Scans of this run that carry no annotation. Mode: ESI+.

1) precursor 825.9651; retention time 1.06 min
492.939 : 7 | 546.784 : 9 | 554.752 : 6 | 556.785 : 12 | 574.145 : 11 | 576.761 : 14 | 593.754 : 9 | 602.682 : 7 | 643.755 : 7 | 671.626 : 8 | 671.891 : 6 | 672.813 : 8 | 691.155 : 5 | 693.931 : 12 | 822.004 : 24 | 825.968 : 100

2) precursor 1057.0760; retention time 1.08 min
249.166 : 35 | 373.086 : 12 | 413.384 : 8 | 514.067 : 9 | 526.959 : 6 | 531.051 : 11 | 617.867 : 13 | 655.677 : 9 | 691.133 : 12 | 697.219 : 12 | 740.657 : 9 | 766.691 : 8 | 770.764 : 9 | 789.761 : 6 | 836.232 : 13 | 848.874 : 11 | 856.951 : 9 | 880.411 : 13 | 922.005 : 14 | 923.010 : 17 | 923.782 : 20 | 943.985 : 100 | 945.000 : 15 | 952.662 : 7 | 1014.914 : 10 | 1014.975 : 21 | 1021.927 : 7 | 1036.948 : 12

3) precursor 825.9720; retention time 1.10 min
211.141 : 18 | 298.994 : 10 | 366.083 : 14 | 428.957 : 13 | 469.925 : 11 | 534.749 : 8 | 539.998 : 7 | 546.045 : 11 | 569.827 : 8 | 573.006 : 9 | 574.937 : 5 | 631.220 : 9 | 634.823 : 5 | 644.814 : 12 | 747.010 : 6 | 760.149 : 9 | 779.631 : 13 | 822.011 : 16 | 823.009 : 8 | 825.964 : 100

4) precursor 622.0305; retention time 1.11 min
208.889 : 8 | 248.941 : 10 | 275.041 : 6 | 285.066 : 10 | 289.940 : 8 | 353.964 : 4 | 358.921 : 5 | 360.999 : 5 | 376.936 : 6 | 385.921 : 11 | 386.797 : 3 | 392.808 : 6 | 395.971 : 7 | 400.909 : 4 | 437.959 : 7 | 448.924 : 6 | 457.985 : 5 | 477.986 : 12 | 479.056 : 5 | 495.007 : 7 | 504.007 : 7 | 509.003 : 5 | 514.511 : 5 | 539.996 : 23 | 540.992 : 6 | 554.213 : 4 | 602.023 : 3 | 622.030 : 100

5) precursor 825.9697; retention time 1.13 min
390.288 : 13 | 407.328 : 7 | 446.750 : 7 | 456.719 : 8 | 485.672 : 11 | 541.755 : 6 | 575.064 : 7 | 592.973 : 6 | 604.797 : 9 | 610.802 : 8 | 611.808 : 5 | 613.845 : 8 | 647.041 : 6 | 659.051 : 8 | 660.637 : 7 | 669.931 : 11 | 678.944 : 4 | 685.765 : 11 | 689.604 : 5 | 693.925 : 11 | 694.969 : 11 | 696.877 : 6 | 696.959 : 8 | 751.952 : 8 | 822.027 : 34 | 823.015 : 10 | 825.970 : 100

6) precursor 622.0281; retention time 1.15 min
298.057 : 12 | 334.037 : 9 | 334.957 : 7 | 338.865 : 14 | 351.958 : 10 | 439.066 : 8 | 440.898 : 7 | 444.776 : 4 | 455.177 : 8 | 477.991 : 12 | 510.033 : 5 | 532.784 : 6 | 539.999 : 8 | 570.787 : 11 | 571.577 : 8 | 622.028 : 100

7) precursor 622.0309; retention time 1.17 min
227.177 : 4 | 294.903 : 6 | 378.943 : 8 | 386.846 : 6 | 391.029 : 5 | 392.935 : 8 | 395.969 : 12 | 410.825 : 9 | 414.983 : 11 | 436.865 : 5 | 468.213 : 4 | 478.990 : 5 | 486.279 : 6 | 526.840 : 6 | 540.002 : 19 | 541.021 : 5 | 558.013 : 11 | 561.140 : 6 | 622.024 : 100

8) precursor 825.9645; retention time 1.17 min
217.052 : 8 | 319.170 : 11 | 321.079 : 9 | 326.888 : 13 | 368.938 : 10 | 406.101 : 8 | 458.880 : 5 | 472.809 : 6 | 474.789 : 9 | 522.160 : 8 | 549.173 : 5 | 556.840 : 9 | 568.840 : 9 | 568.976 : 6 | 581.933 : 7 | 590.789 : 8 | 610.841 : 7 | 616.753 : 9 | 643.883 : 7 | 648.609 : 5 | 648.830 : 10 | 651.377 : 5 | 663.788 : 5 | 693.976 : 5 | 713.286 : 8 | 822.086 : 7 | 823.011 : 16 | 825.969 : 100

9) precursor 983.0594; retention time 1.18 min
324.957 : 9 | 376.918 : 14 | 556.673 : 6 | 562.824 : 10 | 600.062 : 9 | 623.868 : 6 | 627.061 : 6 | 672.874 : 9 | 673.832 : 7 | 691.006 : 12 | 710.900 : 5 | 721.048 : 8 | 745.742 : 8 | 751.340 : 5 | 794.606 : 9 | 805.664 : 8 | 814.798 : 12 | 846.028 : 7 | 874.004 : 10 | 922.016 : 100 | 922.089 : 12 | 922.140 : 6 | 922.343 : 6 | 922.611 : 8 | 923.011 : 27 | 943.979 : 16 | 944.034 : 7 | 945.002 : 10

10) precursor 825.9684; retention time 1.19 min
174.042 : 7 | 208.100 : 5 | 349.924 : 5 | 374.797 : 5 | 396.799 : 6 | 422.000 : 4 | 455.037 : 4 | 465.965 : 3 | 476.776 : 7 | 555.088 : 4 | 556.899 : 3 | 574.700 : 4 | 581.928 : 3 | 584.146 : 5 | 589.887 : 5 | 636.829 : 3 | 640.745 : 5 | 656.246 : 2 | 705.068 : 5 | 756.741 : 7 | 822.023 : 17 | 822.996 : 13 | 823.075 : 4 | 825.967 : 100

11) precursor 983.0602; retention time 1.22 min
303.115 : 12 | 402.388 : 12 | 449.958 : 15 | 505.699 : 7 | 559.872 : 12 | 618.771 : 9 | 629.941 : 7 | 634.755 : 5 | 651.944 : 8 | 713.339 : 9 | 723.283 : 14 | 742.733 : 9 | 747.621 : 8 | 748.009 : 6 | 795.705 : 8 | 820.753 : 16 | 824.106 : 9 | 831.661 : 7 | 874.308 : 11 | 921.909 : 6 | 922.008 : 100 | 923.011 : 14 | 924.010 : 5 | 943.977 : 31 | 945.003 : 17 | 980.038 : 11

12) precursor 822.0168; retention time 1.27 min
342.759 : 11 | 417.169 : 15 | 418.979 : 13 | 496.939 : 16 | 547.974 : 20 | 592.995 : 10 | 601.042 : 13 | 631.839 : 11 | 644.890 : 9 | 686.791 : 9 | 725.092 : 12 | 784.252 : 6 | 822.007 : 100

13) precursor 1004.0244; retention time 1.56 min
423.006 : 13 | 432.929 : 21 | 504.880 : 13 | 511.003 : 12 | 573.812 : 8 | 595.859 : 8 | 640.704 : 5 | 647.808 : 7 | 669.455 : 10 | 682.149 : 9 | 706.978 : 11 | 713.657 : 6 | 747.578 : 9 | 759.351 : 8 | 763.666 : 13 | 768.667 : 10 | 792.709 : 7 | 808.627 : 5 | 846.243 : 13 | 904.214 : 6 | 911.189 : 8 | 918.209 : 7 | 922.013 : 14 | 923.034 : 11 | 943.838 : 7 | 943.998 : 100 | 945.021 : 22 | 950.252 : 7

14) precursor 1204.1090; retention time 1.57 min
169.046 : 14 | 259.112 : 10 | 266.918 : 14 | 268.965 : 13 | 283.100 : 56 | 284.119 : 24 | 302.121 : 11 | 522.747 : 11 | 625.304 : 14 | 639.019 : 13 | 688.856 : 10 | 694.706 : 10 | 700.694 : 13 | 861.361 : 19 | 889.015 : 13 | 917.870 : 13 | 922.026 : 10 | 940.068 : 15 | 943.988 : 100 | 944.988 : 38 | 945.044 : 17 | 986.631 : 15 | 987.126 : 11 | 994.685 : 12 | 995.987 : 12 | 1033.791 : 13 | 1050.980 : 10 | 1081.651 : 11

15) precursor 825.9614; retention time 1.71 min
217.779 : 10 | 282.983 : 9 | 308.942 : 9 | 337.894 : 5 | 412.717 : 4 | 422.706 : 6 | 477.965 : 4 | 502.018 : 8 | 506.846 : 6 | 517.714 : 6 | 545.184 : 6 | 550.991 : 7 | 552.792 : 6 | 556.827 : 6 | 571.873 : 7 | 594.819 : 5 | 614.863 : 9 | 638.862 : 8 | 644.840 : 5 | 646.810 : 5 | 682.992 : 6 | 694.940 : 5 | 732.268 : 6 | 821.991 : 10 | 822.055 : 6 | 823.018 : 5 | 824.226 : 6 | 825.967 : 100

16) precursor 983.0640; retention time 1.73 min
250.925 : 6 | 259.076 : 11 | 336.872 : 8 | 343.028 : 11 | 485.744 : 6 | 511.147 : 15 | 536.062 : 10 | 540.988 : 9 | 620.864 : 9 | 651.366 : 9 | 654.732 : 9 | 685.925 : 8 | 687.929 : 7 | 690.030 : 8 | 692.868 : 8 | 697.801 : 11 | 704.489 : 12 | 773.315 : 9 | 823.689 : 7 | 837.668 : 8 | 838.830 : 11 | 856.622 : 9 | 900.738 : 12 | 920.023 : 9 | 922.011 : 100 | 923.007 : 33 | 943.986 : 31 | 945.057 : 13

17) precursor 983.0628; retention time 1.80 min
316.767 : 12 | 378.904 : 10 | 463.834 : 7 | 513.903 : 8 | 537.124 : 9 | 551.954 : 8 | 580.745 : 10 | 590.764 : 5 | 626.745 : 5 | 634.924 : 7 | 647.802 : 6 | 664.484 : 7 | 699.815 : 8 | 704.044 : 5 | 720.637 : 5 | 734.726 : 5 | 739.103 : 6 | 749.824 : 6 | 767.885 : 6 | 814.069 : 7 | 824.302 : 9 | 855.463 : 5 | 862.652 : 8 | 922.016 : 100 | 922.148 : 12 | 922.503 : 7 | 923.018 : 28 | 944.970 : 7

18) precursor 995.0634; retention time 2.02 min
217.026 : 9 | 312.972 : 22 | 498.495 : 15 | 596.827 : 10 | 603.710 : 7 | 650.609 : 7 | 667.670 : 7 | 668.713 : 11 | 679.750 : 26 | 697.125 : 20 | 733.080 : 5 | 778.613 : 9 | 782.701 : 9 | 839.028 : 7 | 922.023 : 100 | 922.202 : 8 | 922.955 : 13 | 923.014 : 35 | 924.016 : 7

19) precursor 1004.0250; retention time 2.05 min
420.460 : 9 | 544.512 : 6 | 558.715 : 5 | 592.910 : 8 | 610.742 : 4 | 634.953 : 6 | 681.775 : 9 | 697.007 : 5 | 700.829 : 5 | 701.857 : 5 | 772.619 : 5 | 798.584 : 4 | 801.709 : 4 | 810.976 : 4 | 826.649 : 5 | 869.037 : 6 | 881.737 : 6 | 922.007 : 13 | 943.986 : 100 | 945.001 : 32 | 946.003 : 5 | 970.597 : 4

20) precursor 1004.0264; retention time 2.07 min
354.992 : 20 | 398.849 : 15 | 437.029 : 12 | 440.925 : 12 | 554.970 : 7 | 621.931 : 8 | 634.664 : 8 | 691.823 : 6 | 702.950 : 10 | 732.850 : 10 | 784.655 : 10 | 801.380 : 12 | 808.039 : 6 | 829.924 : 6 | 829.997 : 15 | 840.801 : 6 | 859.869 : 8 | 883.655 : 9 | 915.083 : 11 | 923.458 : 4 | 943.994 : 100 | 944.148 : 9 | 944.996 : 29 | 946.000 : 10 | 961.998 : 7

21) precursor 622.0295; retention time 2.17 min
247.955 : 7 | 289.969 : 15 | 336.145 : 9 | 336.930 : 10 | 342.925 : 15 | 353.960 : 9 | 358.995 : 15 | 384.882 : 12 | 393.964 : 12 | 400.948 : 8 | 406.916 : 5 | 416.009 : 13 | 435.193 : 18 | 455.974 : 11 | 475.991 : 7 | 484.874 : 12 | 522.892 : 22 | 533.854 : 14 | 540.010 : 8 | 561.020 : 18 | 586.143 : 11 | 622.030 : 100

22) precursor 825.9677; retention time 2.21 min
318.955 : 7 | 335.008 : 10 | 341.156 : 7 | 357.903 : 7 | 424.912 : 6 | 452.941 : 9 | 458.882 : 7 | 468.473 : 7 | 471.941 : 6 | 484.990 : 7 | 525.019 : 5 | 533.075 : 11 | 549.007 : 9 | 568.040 : 7 | 574.226 : 6 | 576.898 : 9 | 628.761 : 7 | 629.073 : 8 | 648.148 : 7 | 654.521 : 8 | 665.749 : 5 | 665.946 : 7 | 678.767 : 6 | 728.036 : 5 | 737.939 : 5 | 758.741 : 6 | 822.030 : 22 | 825.968 : 100

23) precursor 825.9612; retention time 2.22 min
292.018 : 12 | 384.720 : 9 | 387.730 : 14 | 430.772 : 11 | 435.731 : 11 | 472.684 : 8 | 544.144 : 8 | 563.940 : 7 | 566.937 : 10 | 574.109 : 13 | 578.834 : 11 | 578.993 : 12 | 581.758 : 10 | 600.907 : 7 | 612.987 : 15 | 622.031 : 14 | 636.891 : 12 | 648.635 : 7 | 658.168 : 7 | 693.956 : 14 | 694.065 : 10 | 695.965 : 11 | 702.781 : 7 | 720.010 : 11 | 754.005 : 8 | 780.780 : 7 | 822.027 : 10 | 825.964 : 100

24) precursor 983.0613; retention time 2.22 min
190.945 : 7 | 291.194 : 12 | 341.047 : 4 | 572.844 : 7 | 582.811 : 5 | 621.743 : 8 | 638.835 : 4 | 685.973 : 9 | 746.685 : 10 | 784.918 : 7 | 793.787 : 5 | 795.862 : 6 | 814.910 : 4 | 829.967 : 5 | 851.204 : 9 | 871.773 : 6 | 922.016 : 100 | 923.013 : 11 | 924.114 : 7 | 925.000 : 8 | 943.997 : 14 | 945.000 : 8

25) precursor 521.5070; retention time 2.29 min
172.886 : 31 | 189.044 : 36 | 318.852 : 28 | 320.901 : 29 | 345.101 : 34 | 346.997 : 41 | 349.161 : 28 | 358.852 : 30 | 367.993 : 32 | 377.064 : 30 | 384.833 : 36 | 386.476 : 98 | 389.000 : 30 | 395.487 : 100 | 395.912 : 29 | 395.994 : 32 | 424.471 : 67 | 433.949 : 44 | 434.988 : 36 | 437.664 : 34 | 442.479 : 95 | 442.517 : 37 | 451.504 : 31 | 473.949 : 36 | 480.480 : 54 | 485.356 : 60 | 489.492 : 30 | 493.176 : 30

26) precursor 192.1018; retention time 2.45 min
174.090 : 11 | 192.101 : 100

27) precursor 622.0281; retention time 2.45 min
277.922 : 6 | 290.005 : 6 | 393.965 : 5 | 411.978 : 7 | 415.982 : 7 | 420.910 : 6 | 426.815 : 9 | 428.896 : 10 | 446.681 : 5 | 470.103 : 8 | 476.984 : 9 | 480.959 : 5 | 485.177 : 7 | 489.871 : 6 | 504.171 : 7 | 508.759 : 9 | 539.989 : 5 | 558.041 : 12 | 622.031 : 100

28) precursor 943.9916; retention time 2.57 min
386.468 : 6 | 395.327 : 4 | 480.484 : 19 | 484.965 : 5 | 498.492 : 5 | 534.017 : 7 | 554.748 : 3 | 565.963 : 4 | 594.720 : 6 | 607.955 : 3 | 620.947 : 4 | 628.905 : 4 | 646.989 : 4 | 687.324 : 3 | 709.111 : 5 | 722.904 : 5 | 761.933 : 3 | 767.099 : 4 | 773.029 : 4 | 782.329 : 2 | 821.730 : 4 | 826.900 : 5 | 838.118 : 2 | 901.982 : 6 | 902.738 : 6 | 943.994 : 100

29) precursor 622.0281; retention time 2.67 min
170.108 : 10 | 272.913 : 11 | 275.236 : 4 | 302.836 : 9 | 305.071 : 11 | 348.929 : 7 | 370.862 : 10 | 442.127 : 6 | 456.982 : 11 | 457.970 : 8 | 477.982 : 16 | 540.002 : 18 | 542.879 : 8 | 552.796 : 5 | 566.239 : 10 | 584.897 : 5 | 591.833 : 6 | 616.539 : 9 | 622.024 : 100

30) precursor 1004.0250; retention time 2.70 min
470.518 : 9 | 478.915 : 9 | 480.851 : 5 | 519.756 : 5 | 526.881 : 5 | 542.036 : 7 | 543.498 : 6 | 577.071 : 5 | 580.759 : 6 | 659.760 : 6 | 675.032 : 6 | 675.354 : 6 | 716.808 : 6 | 721.338 : 5 | 800.846 : 6 | 922.014 : 10 | 943.992 : 100 | 944.111 : 9 | 944.996 : 9 | 946.986 : 5

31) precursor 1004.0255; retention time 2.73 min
270.155 : 5 | 330.704 : 7 | 393.303 : 5 | 425.422 : 4 | 433.488 : 6 | 500.056 : 7 | 500.981 : 5 | 524.584 : 10 | 559.073 : 4 | 634.906 : 6 | 645.952 : 4 | 670.964 : 4 | 680.591 : 7 | 680.734 : 5 | 684.066 : 4 | 701.857 : 4 | 775.603 : 5 | 793.349 : 4 | 795.671 : 9 | 841.772 : 5 | 849.833 : 7 | 940.264 : 4 | 940.978 : 5 | 943.986 : 100 | 944.980 : 19 | 945.026 : 11

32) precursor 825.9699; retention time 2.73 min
398.854 : 7 | 411.994 : 5 | 458.410 : 13 | 486.806 : 7 | 544.081 : 6 | 549.842 : 6 | 556.829 : 7 | 559.862 : 4 | 562.821 : 14 | 601.844 : 10 | 602.920 : 4 | 605.388 : 11 | 606.902 : 5 | 618.813 : 4 | 622.789 : 4 | 633.863 : 5 | 686.747 : 3 | 686.907 : 7 | 688.829 : 7 | 695.035 : 9 | 695.964 : 6 | 730.762 : 8 | 825.967 : 100

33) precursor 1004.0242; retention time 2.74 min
356.885 : 24 | 373.872 : 22 | 376.884 : 14 | 385.968 : 15 | 400.986 : 18 | 459.420 : 12 | 485.459 : 13 | 492.681 : 9 | 544.002 : 16 | 582.857 : 12 | 584.735 : 8 | 618.856 : 11 | 681.815 : 10 | 714.857 : 13 | 735.876 : 9 | 757.031 : 11 | 759.945 : 14 | 765.684 : 13 | 770.743 : 16 | 795.859 : 10 | 799.782 : 13 | 900.036 : 9 | 922.006 : 19 | 943.990 : 100 | 944.112 : 8 | 945.018 : 30 | 945.988 : 25 | 997.970 : 11

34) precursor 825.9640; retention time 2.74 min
355.821 : 5 | 424.934 : 11 | 432.990 : 7 | 470.971 : 5 | 497.972 : 14 | 512.968 : 6 | 513.594 : 15 | 541.042 : 7 | 542.946 : 11 | 543.148 : 9 | 554.737 : 6 | 564.806 : 7 | 581.937 : 9 | 602.810 : 5 | 603.928 : 5 | 610.147 : 11 | 674.795 : 5 | 685.791 : 7 | 688.772 : 9 | 708.242 : 9 | 709.166 : 6 | 723.159 : 6 | 726.967 : 7 | 740.209 : 6 | 746.493 : 9 | 749.872 : 6 | 755.187 : 12 | 825.971 : 100

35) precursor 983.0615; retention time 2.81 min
507.748 : 9 | 524.494 : 16 | 556.832 : 11 | 569.719 : 6 | 617.888 : 9 | 628.752 : 8 | 663.075 : 10 | 663.993 : 7 | 707.727 : 11 | 726.626 : 8 | 739.107 : 10 | 753.128 : 13 | 768.034 : 8 | 785.123 : 12 | 794.584 : 12 | 807.836 : 6 | 830.149 : 9 | 836.742 : 7 | 863.117 : 13 | 872.021 : 10 | 922.012 : 100 | 922.486 : 10 | 922.998 : 13 | 923.074 : 13 | 943.984 : 21 | 944.032 : 11 | 944.981 : 13 | 945.034 : 10

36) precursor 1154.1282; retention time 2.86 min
264.137 : 6 | 264.989 : 7 | 346.986 : 7 | 365.071 : 9 | 392.847 : 7 | 415.271 : 8 | 536.487 : 6 | 560.919 : 8 | 562.443 : 9 | 564.191 : 8 | 568.887 : 6 | 616.000 : 8 | 692.642 : 8 | 728.761 : 9 | 728.974 : 6 | 760.377 : 6 | 818.772 : 6 | 847.331 : 6 | 898.799 : 7 | 922.040 : 13 | 937.391 : 7 | 943.996 : 100 | 945.001 : 27 | 945.098 : 6 | 953.698 : 6 | 1014.966 : 6 | 1048.940 : 6 | 1114.667 : 6

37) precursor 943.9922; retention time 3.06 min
227.126 : 7 | 267.108 : 12 | 290.983 : 8 | 330.085 : 5 | 337.111 : 10 | 382.971 : 10 | 480.487 : 8 | 480.820 : 5 | 502.939 : 8 | 508.502 : 6 | 520.904 : 5 | 533.797 : 5 | 545.926 : 5 | 546.898 : 8 | 560.341 : 8 | 606.860 : 6 | 637.211 : 5 | 642.801 : 4 | 704.952 : 5 | 725.983 : 6 | 730.852 : 6 | 746.962 : 6 | 768.778 : 6 | 775.530 : 5 | 841.044 : 6 | 902.008 : 16 | 940.977 : 7 | 943.994 : 100

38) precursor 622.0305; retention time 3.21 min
209.144 : 10 | 278.878 : 14 | 340.891 : 8 | 395.115 : 7 | 395.962 : 7 | 430.198 : 9 | 435.998 : 9 | 466.951 : 6 | 470.965 : 8 | 476.751 : 7 | 477.992 : 8 | 492.935 : 10 | 504.785 : 6 | 507.891 : 8 | 508.055 : 5 | 524.954 : 6 | 586.089 : 9 | 619.281 : 5 | 622.027 : 100

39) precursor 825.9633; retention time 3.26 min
277.069 : 5 | 322.936 : 9 | 406.811 : 10 | 432.997 : 15 | 479.193 : 9 | 511.923 : 8 | 532.748 : 8 | 540.773 : 6 | 552.763 : 8 | 557.971 : 8 | 561.820 : 14 | 587.993 : 17 | 589.144 : 8 | 625.899 : 9 | 651.045 : 12 | 662.774 : 8 | 669.871 : 7 | 689.021 : 22 | 690.030 : 5 | 700.810 : 9 | 737.373 : 7 | 822.005 : 17 | 823.033 : 11 | 825.967 : 100

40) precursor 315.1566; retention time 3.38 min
180.956 : 100 | 217.106 : 45 | 220.034 : 77 | 233.072 : 80 | 240.078 : 61 | 251.078 : 68 | 259.079 : 50 | 260.072 : 36 | 277.094 : 89 | 279.230 : 99 | 280.974 : 82 | 289.126 : 69 | 293.139 : 72

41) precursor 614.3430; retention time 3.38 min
299.077 : 6 | 304.003 : 9 | 312.876 : 5 | 318.054 : 5 | 325.275 : 6 | 337.923 : 12 | 381.197 : 6 | 416.919 : 6 | 427.002 : 6 | 440.820 : 4 | 442.840 : 4 | 444.925 : 6 | 469.781 : 8 | 470.045 : 7 | 478.868 : 4 | 479.175 : 5 | 480.873 : 5 | 499.103 : 10 | 503.971 : 5 | 530.934 : 8 | 542.066 : 3 | 553.972 : 5 | 563.027 : 6 | 614.347 : 100

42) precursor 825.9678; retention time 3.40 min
333.107 : 10 | 464.855 : 14 | 471.041 : 12 | 480.767 : 9 | 520.987 : 13 | 526.198 : 7 | 527.036 : 12 | 537.008 : 11 | 570.795 : 6 | 577.954 : 10 | 599.188 : 8 | 601.953 : 6 | 624.945 : 8 | 630.786 : 11 | 640.877 : 10 | 655.175 : 8 | 660.699 : 8 | 678.076 : 5 | 695.896 : 5 | 703.685 : 12 | 715.082 : 12 | 746.418 : 13 | 769.954 : 9 | 822.012 : 10 | 823.008 : 8 | 825.961 : 100

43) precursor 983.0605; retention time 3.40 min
265.154 : 9 | 348.047 : 17 | 359.084 : 15 | 377.972 : 11 | 382.976 : 15 | 396.904 : 9 | 414.867 : 8 | 453.888 : 8 | 489.958 : 8 | 502.984 : 10 | 507.488 : 17 | 512.617 : 9 | 538.773 : 8 | 543.976 : 10 | 554.716 : 8 | 597.927 : 14 | 598.171 : 11 | 604.946 : 10 | 628.971 : 7 | 662.599 : 8 | 677.807 : 11 | 684.133 : 8 | 700.796 : 8 | 704.829 : 16 | 726.627 : 18 | 824.783 : 9 | 922.013 : 100 | 923.008 : 42

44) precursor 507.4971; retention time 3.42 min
257.970 : 88 | 333.039 : 50 | 339.982 : 79 | 342.920 : 45 | 350.913 : 58 | 361.006 : 100 | 375.154 : 86 | 383.216 : 51 | 384.860 : 56 | 386.976 : 99 | 391.812 : 82 | 391.925 : 32 | 396.971 : 88 | 421.912 : 78 | 430.867 : 63 | 433.937 : 25 | 453.946 : 70 | 460.843 : 32 | 481.043 : 79 | 487.177 : 73

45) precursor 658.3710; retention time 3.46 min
320.154 : 12 | 321.007 : 11 | 379.181 : 9 | 386.061 : 7 | 390.297 : 10 | 408.876 : 6 | 426.898 : 9 | 437.003 : 9 | 438.795 : 7 | 446.735 : 11 | 447.805 : 10 | 448.071 : 5 | 458.903 : 7 | 470.929 : 5 | 492.685 : 12 | 530.387 : 9 | 593.142 : 5 | 604.130 : 6 | 608.096 : 5 | 656.700 : 4 | 658.372 : 100

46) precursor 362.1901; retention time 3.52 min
225.070 : 23 | 231.132 : 42 | 234.969 : 39 | 236.064 : 20 | 243.995 : 29 | 245.033 : 34 | 247.990 : 24 | 274.962 : 39 | 277.094 : 32 | 295.145 : 45 | 331.215 : 39 | 346.989 : 20 | 359.678 : 100 | 360.262 : 30

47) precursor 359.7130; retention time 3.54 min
203.109 : 79 | 205.041 : 68 | 216.120 : 46 | 234.968 : 65 | 249.115 : 100 | 293.137 : 96 | 318.926 : 69 | 331.221 : 55 | 331.735 : 24 | 333.196 : 35 | 337.163 : 48 | 342.155 : 50 | 342.960 : 50 | 344.026 : 50

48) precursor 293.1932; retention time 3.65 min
178.112 : 14 | 194.085 : 25 | 195.084 : 11 | 198.120 : 16 | 202.109 : 15 | 208.018 : 14 | 212.094 : 88 | 213.096 : 23 | 216.070 : 13 | 216.130 : 17 | 225.093 : 8 | 230.107 : 100 | 230.184 : 8 | 231.113 : 43 | 232.107 : 17 | 235.047 : 23 | 246.133 : 6 | 248.115 : 43 | 253.092 : 19 | 255.885 : 19 | 255.963 : 10 | 257.116 : 23 | 258.118 : 14 | 277.059 : 14 | 284.188 : 10

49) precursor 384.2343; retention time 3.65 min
178.118 : 5 | 183.149 : 45 | 184.152 : 5 | 205.132 : 100 | 211.125 : 5 | 367.228 : 6 | 376.231 : 7

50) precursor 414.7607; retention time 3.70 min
177.108 : 31 | 196.127 : 28 | 205.134 : 20 | 211.166 : 41 | 215.123 : 24 | 227.089 : 20 | 228.088 : 36 | 233.076 : 100 | 236.890 : 35 | 239.240 : 34 | 253.993 : 43 | 254.937 : 28 | 274.103 : 28 | 285.151 : 48 | 286.981 : 32 | 346.087 : 25 | 355.126 : 27 | 380.880 : 25 | 394.216 : 49 | 396.964 : 23 | 399.128 : 46 | 413.220 : 40

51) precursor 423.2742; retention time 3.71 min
199.092 : 32 | 217.001 : 35 | 228.917 : 41 | 233.070 : 25 | 239.179 : 42 | 265.175 : 36 | 275.026 : 33 | 277.100 : 33 | 284.135 : 59 | 295.244 : 54 | 298.817 : 24 | 308.172 : 25 | 318.877 : 37 | 323.126 : 31 | 324.847 : 47 | 325.092 : 26 | 343.147 : 40 | 347.159 : 25 | 352.873 : 36 | 364.996 : 46 | 365.150 : 25 | 371.108 : 35 | 378.231 : 54 | 384.739 : 46 | 403.209 : 100 | 404.215 : 27 | 407.054 : 50 | 409.175 : 25

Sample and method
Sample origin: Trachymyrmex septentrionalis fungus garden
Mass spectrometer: maXis
Sample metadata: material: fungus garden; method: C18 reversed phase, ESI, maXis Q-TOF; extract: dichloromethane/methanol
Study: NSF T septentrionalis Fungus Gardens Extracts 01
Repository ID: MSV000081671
